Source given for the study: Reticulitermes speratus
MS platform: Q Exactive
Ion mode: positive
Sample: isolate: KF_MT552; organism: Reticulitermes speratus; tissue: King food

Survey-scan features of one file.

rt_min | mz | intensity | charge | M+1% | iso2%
36.87 | 948.700 | 8.9e4 | 1 | 37 | -
36.87 | 681.508 | 7.6e4 | - | - | -
36.94 | 527.859 | 6.8e4 | - | - | -
36.94 | 401.262 | 5.8e4 | - | - | -
36.94 | 490.301 | 4.2e4 | - | - | -
36.98 | 304.308 | 1.7e5 | - | - | -
36.98 | 304.184 | 9.9e4 | - | - | -
36.98 | 654.604 | 7.6e4 | - | - | -
37.01 | 304.263 | 2.0e5 | - | - | -
37.01 | 720.554 | 9.2e4 | - | - | -
37.01 | 776.557 | 7.9e4 | - | - | -
37.01 | 700.573 | 5.9e4 | - | - | -
37.04 | 394.207 | 4.5e4 | - | - | -
37.07 | 313.273 | 1.1e5 | - | - | -
37.07 | 304.297 | 9.4e4 | - | - | -
37.07 | 776.616 | 7.7e4 | 1 | 50 | -
37.07 | 476.249 | 4.4e4 | - | - | -
37.10 | 605.455 | 1.7e5 | 1 | 40 | -
37.10 | 304.313 | 7.6e4 | - | - | -
37.10 | 718.538 | 7.3e4 | - | - | -
37.10 | 350.327 | 4.2e4 | - | - | -
37.14 | 549.489 | 1.5e5 | 1 | 27 | -
37.17 | 752.556 | 1.7e5 | 1 | 39 | -
37.17 | 577.481 | 9.1e4 | 1 | 41 | -
37.17 | 756.635 | 5.4e4 | - | - | -
37.17 | 696.578 | 4.9e4 | - | - | -
37.17 | 548.540 | 4.7e4 | - | - | -
37.17 | 593.455 | 4.7e4 | - | - | -
37.17 | 490.265 | 4.2e4 | - | - | -
37.20 | 760.586 | 8.3e4 | 1 | 54 | -
37.24 | 537.488 | 8.2e4 | - | - | -
37.24 | 334.222 | 4.2e4 | - | - | -
37.24 | 346.032 | 4.0e4 | - | - | -
37.27 | 605.551 | 1.0e5 | - | - | -
37.27 | 790.534 | 5.4e4 | - | - | -
37.27 | 845.487 | 5.0e4 | - | - | -
37.27 | 454.265 | 4.0e4 | - | - | -
37.30 | 802.632 | 1.1e5 | 1 | 43 | -
37.33 | 660.578 | 2.0e5 | 1 | 45 | -
37.33 | 574.540 | 1.3e5 | - | - | -
37.33 | 744.554 | 9.1e4 | - | - | -
37.33 | 575.544 | 7.8e4 | - | - | -
37.33 | 255.159 | 4.1e4 | - | - | -
37.33 | 304.287 | 4.1e4 | - | - | -
37.36 | 615.496 | 2.2e5 | 1 | 46 | 13
37.36 | 631.470 | 1.6e5 | 1 | 39 | -
37.36 | 600.520 | 1.3e5 | - | - | -
37.36 | 814.633 | 1.1e5 | 1 | 37 | -
37.40 | 575.503 | 5.7e4 | - | - | -
37.43 | 603.496 | 1.8e5 | 1 | 42 | -
37.43 | 339.289 | 6.7e4 | - | - | -
37.43 | 299.258 | 4.5e4 | - | - | -
37.46 | 619.470 | 9.1e4 | 1 | 38 | -
37.46 | 563.503 | 4.9e4 | - | - | -
37.50 | 267.159 | 4.4e4 | - | - | -
37.53 | 304.191 | 1.3e5 | - | - | -
37.53 | 511.830 | 6.1e4 | - | - | -
37.53 | 506.297 | 4.4e4 | - | - | -
37.56 | 657.486 | 2.1e5 | 1 | 49 | -
37.56 | 304.302 | 1.1e5 | - | - | -
37.56 | 537.488 | 5.2e4 | - | - | -
37.59 | 577.480 | 1.4e5 | 1 | 36 | -
37.59 | 662.573 | 7.6e4 | - | - | -
37.59 | 601.519 | 6.7e4 | - | - | -
37.59 | 337.273 | 6.3e4 | - | - | -
37.59 | 450.234 | 5.0e4 | - | - | -
37.59 | 396.223 | 4.3e4 | - | - | -
37.62 | 478.265 | 5.1e4 | - | - | -
37.65 | 304.287 | 4.6e4 | - | - | -
37.65 | 684.577 | 4.5e4 | - | - | -
37.65 | 287.277 | 4.3e4 | - | - | -
37.68 | 446.291 | 4.3e4 | - | - | -
37.71 | 802.632 | 8.0e4 | 1 | 48 | -
37.71 | 572.450 | 7.3e4 | 1 | 42 | -
37.71 | 259.079 | 6.3e4 | - | - | -
37.74 | 748.621 | 5.4e4 | - | - | -
37.78 | 603.496 | 1.2e5 | 1 | 31 | -
37.78 | 297.083 | 4.8e4 | - | - | -
37.78 | 304.292 | 4.6e4 | - | - | -
37.78 | 227.128 | 4.4e4 | - | - | -
37.78 | 568.566 | 4.1e4 | - | - | -
37.81 | 580.567 | 1.2e5 | - | - | -
37.81 | 271.190 | 4.3e4 | - | - | -
37.84 | 287.237 | 7.8e4 | - | - | -
37.84 | 406.207 | 4.6e4 | - | - | -
37.90 | 465.144 | 4.4e4 | - | - | -
37.93 | 714.588 | 7.0e4 | - | - | -
37.93 | 241.204 | 4.9e4 | - | - | -
37.97 | 774.637 | 1.3e5 | - | - | -
37.97 | 625.560 | 1.1e5 | - | - | -
37.97 | 914.722 | 8.6e4 | 1 | 64 | -
38.00 | 348.166 | 5.3e4 | - | - | -
38.03 | 343.284 | 1.1e5 | - | - | -
38.03 | 287.238 | 8.6e4 | - | - | -
38.03 | 335.222 | 4.6e4 | - | - | -
38.03 | 276.121 | 4.1e4 | - | - | -
38.05 | 457.158 | 1.7e5 | - | - | -
38.05 | 304.185 | 9.0e4 | - | - | -
38.05 | 775.641 | 5.3e4 | - | - | -
38.05 | 348.071 | 5.0e4 | - | - | -
